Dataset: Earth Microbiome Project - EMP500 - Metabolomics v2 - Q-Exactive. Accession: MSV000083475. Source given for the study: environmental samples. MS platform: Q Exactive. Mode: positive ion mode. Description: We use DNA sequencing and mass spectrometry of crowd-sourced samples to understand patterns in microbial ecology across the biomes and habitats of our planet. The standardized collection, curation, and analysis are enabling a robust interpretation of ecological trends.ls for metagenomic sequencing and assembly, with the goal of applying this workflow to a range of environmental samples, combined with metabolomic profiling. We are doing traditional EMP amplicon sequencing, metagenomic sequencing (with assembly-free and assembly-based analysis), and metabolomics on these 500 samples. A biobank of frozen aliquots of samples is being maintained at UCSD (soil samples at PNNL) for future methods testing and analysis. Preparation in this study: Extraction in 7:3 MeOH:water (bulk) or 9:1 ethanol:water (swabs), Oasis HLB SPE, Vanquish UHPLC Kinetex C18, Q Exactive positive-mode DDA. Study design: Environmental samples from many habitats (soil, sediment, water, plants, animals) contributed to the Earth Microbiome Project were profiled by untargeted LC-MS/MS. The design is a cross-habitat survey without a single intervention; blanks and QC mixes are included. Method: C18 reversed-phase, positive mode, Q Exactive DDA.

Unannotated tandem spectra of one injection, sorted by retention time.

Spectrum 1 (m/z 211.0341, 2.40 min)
W, <10%: [206.0698 / 193.8323 / 188.0612 / 62.9821 / 56.9651]
M, 10-30%: [70.0655]
Vs, >70%: [211.0338]

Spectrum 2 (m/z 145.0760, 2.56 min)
W, <10%: [121.9661]
M, 10-30%: [97.0075]
S, 30-70%: [145.0758]
Vs, >70%: [122.0192]

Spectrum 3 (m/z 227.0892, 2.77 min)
W, <10%: [127.0362 / 107.0338 / 69.0705]
M, 10-30%: [90.9767]
Vs, >70%: [227.0888 / 86.0965]

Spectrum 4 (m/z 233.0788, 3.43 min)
W, <10%: [218.0830 / 103.1411 / 86.0965]
M, 10-30%: [88.0215]
Vs, >70%: [233.0782]

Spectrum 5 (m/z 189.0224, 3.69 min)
W, <10%: [189.0222]
M, 10-30%: [147.0635]
S, 30-70%: [171.0635]
Vs, >70%: [56.9653]

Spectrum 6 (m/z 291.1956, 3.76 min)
W, <10%: [255.1745 / 159.1166 / 147.0809 / 131.0856 / 117.0700 / 67.0547 / 57.0340]
M, 10-30%: [219.1381 / 161.0962 / 145.1013 / 135.0802 / 123.0807 / 121.0649 / 119.0855 / 107.0855 / 105.0697 / 95.0855 / 93.0699 / 81.0701]
S, 30-70%: [273.1847 / 149.0963]
Vs, >70%: [291.1926]

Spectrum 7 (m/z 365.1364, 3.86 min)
W, <10%: [265.0135 / 243.1006 / 179.9435 / 172.2016 / 116.9319 / 97.0741]
M, 10-30%: [347.2403]
Vs, >70%: [365.1357]

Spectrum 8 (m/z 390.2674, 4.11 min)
W, <10%: [309.1874 / 257.1945 / 256.1909 / 183.1202]
M, 10-30%: [228.1957]
S, 30-70%: [229.1991 / 87.0997]
Vs, >70%: [86.0965]

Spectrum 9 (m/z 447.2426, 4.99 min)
W, <10%: [240.1832 / 233.1158 / 69.9640 / 69.9602]
M, 10-30%: [429.2315 / 393.2093]
S, 30-70%: [411.2188]
Vs, >70%: [447.2414]

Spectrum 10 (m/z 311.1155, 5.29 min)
W, <10%: [139.1113 / 135.1166 / 125.0961 / 79.0545 / 71.0858]
M, 10-30%: [293.2095 / 275.2005 / 149.0959 / 133.1008 / 121.1012 / 109.1013 / 107.0856 / 97.1012 / 95.0856 / 93.0699 / 85.0647 / 83.0857 / 81.0700 / 69.0701 / 67.0545 / 57.0703]
Vs, >70%: [311.1158]

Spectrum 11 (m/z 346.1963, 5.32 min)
W, <10%: [331.0777 / 109.1218 / 108.9742 / 108.0587]
Vs, >70%: [346.1973 / 176.0658]

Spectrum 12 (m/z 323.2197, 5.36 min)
W, <10%: [305.2457 / 245.9503 / 219.2798 / 179.0180 / 167.8692 / 163.9856 / 135.1168 / 130.1613 / 121.1010 / 95.0855 / 93.0699 / 83.0858 / 81.0699 / 67.0545 / 60.9882 / 56.0716]
Vs, >70%: [323.2195]

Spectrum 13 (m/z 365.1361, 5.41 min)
W, <10%: [347.3056 / 87.0953 / 81.0700 / 59.9035]
Vs, >70%: [365.1359]

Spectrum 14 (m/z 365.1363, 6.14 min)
W, <10%: [356.2507 / 319.6583 / 316.2798 / 120.9816 / 93.0696 / 78.0837 / 73.1017]
Vs, >70%: [365.1367]

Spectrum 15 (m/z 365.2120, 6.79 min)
W, <10%: [177.8058 / 168.1144 / 132.8854 / 109.8890 / 109.1008 / 99.0798 / 93.0126 / 81.0702]
Vs, >70%: [365.2113]

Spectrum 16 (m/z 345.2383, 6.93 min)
W, <10%: [335.1300 / 330.0751 / 309.0730 / 303.0855 / 261.0762 / 233.0812 / 81.0701]
M, 10-30%: [327.0855]
Vs, >70%: [345.2382]

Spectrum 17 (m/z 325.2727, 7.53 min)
W, <10%: [109.1014 / 62.9451]
M, 10-30%: [95.0854 / 86.0966 / 81.0702 / 69.0702 / 67.0545]
Vs, >70%: [325.2715]

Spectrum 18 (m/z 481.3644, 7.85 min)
W, <10%: [121.1009 / 81.0701]
M, 10-30%: [355.2259]
Vs, >70%: [481.3638]

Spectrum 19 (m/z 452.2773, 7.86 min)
W, <10%: [410.9306 / 273.2625 / 126.0468 / 119.9390 / 94.8903 / 79.0279]
M, 10-30%: [166.0864 / 120.0807]
Vs, >70%: [452.2757]

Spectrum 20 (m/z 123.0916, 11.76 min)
W, <10%: [82.0653]
Vs, >70%: [123.0916]

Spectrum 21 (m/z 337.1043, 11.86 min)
M, 10-30%: [200.9521]
Vs, >70%: [337.1044 / 64.9778]

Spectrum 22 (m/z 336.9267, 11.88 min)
M, 10-30%: [200.9520]
Vs, >70%: [64.9778]

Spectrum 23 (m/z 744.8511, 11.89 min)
W, <10%: [404.9109 / 195.2493]
M, 10-30%: [336.9272]
S, 30-70%: [64.9778]
Vs, >70%: [200.9520]

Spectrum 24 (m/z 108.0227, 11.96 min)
M, 10-30%: [94.0121]
Vs, >70%: [85.0069]

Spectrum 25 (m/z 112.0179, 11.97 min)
W, <10%: [88.0043]
M, 10-30%: [106.9629]
S, 30-70%: [98.0072 / 88.9524]
Vs, >70%: [89.0020 / 70.9421]

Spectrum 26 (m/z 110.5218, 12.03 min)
W, <10%: [97.0095 / 96.0093 / 90.9476]
M, 10-30%: [88.0041 / 77.9989]
Vs, >70%: [87.0041]

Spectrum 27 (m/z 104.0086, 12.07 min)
W, <10%: [99.0032 / 60.9869]
M, 10-30%: [78.9972]
S, 30-70%: [62.9294]
Vs, >70%: [97.0076]

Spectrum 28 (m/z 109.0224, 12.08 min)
W, <10%: [103.9560 / 85.9455 / 77.0012]
S, 30-70%: [86.0065]
Vs, >70%: [67.9352]

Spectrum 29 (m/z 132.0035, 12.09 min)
W, <10%: [115.9640 / 98.0071 / 73.0287]
M, 10-30%: [121.9661 / 108.9583 / 99.0032 / 97.0094 / 90.9032 / 89.0020 / 62.9295]
S, 30-70%: [122.0192 / 113.9637 / 88.0043]
Vs, >70%: [90.9477 / 72.9374]
